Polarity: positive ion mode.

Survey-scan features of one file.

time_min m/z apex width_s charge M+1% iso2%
0.83 185.029 1.0e3 2 - - -
0.84 174.894 2.1e2 5 - - -
0.85 147.072 4.1e2 3 - - -
0.85 258.106 2.0e2 3 - - -
0.85 104.099 6.2e2 4 - - -
0.87 219.022 4.2e2 5 - - -
0.89 455.108 5.4e2 3 1 19 11
0.90 353.077 1.8e2 2 - - -
0.91 323.069 2.3e2 2 - - -
0.92 458.179 8.9e2 2 - - -
0.92 117.070 2.3e2 3 - - -
0.93 723.186 9.6e2 3 1 31 17
0.93 325.107 7.2e2 2 - - -
0.93 383.075 6.4e2 4 - - -
0.93 783.206 5.8e2 3 - - -
0.93 1065.301 5.6e2 3 1 38 -
0.93 490.168 4.0e2 4 - - -
0.93 127.037 3.2e2 3 - - -
0.93 441.096 2.7e2 4 - - -
0.93 1125.321 1.8e2 2 - - -
0.93 505.165 1.8e2 2 - - -
0.94 382.075 8.2e2 4 - - -
0.94 543.123 8.0e2 4 - - -
0.94 244.088 5.1e2 2 - - -
0.94 664.107 4.1e2 3 1 29 -
0.94 279.042 3.4e2 3 - - -
0.94 261.031 3.2e2 2 - - -
0.94 145.048 2.4e2 3 - - -
0.94 163.058 2.2e2 3 - - -
0.94 360.146 2.0e2 4 - - -
0.95 837.124 1.7e2 3 - - -
1.08 318.037 1.7e2 6 - - -
1.20 309.088 1.7e2 6 - - -
1.30 118.084 1.7e2 3 - - -
1.46 974.198 3.8e2 5 1 41 28
1.47 310.084 3.5e2 8 1 17 -
1.48 308.072 2.0e3 6 - - -
1.48 309.090 6.2e2 8 - - -
1.49 179.045 3.7e2 8 1 10 -
1.51 482.100 1.9e2 6 1 17 15
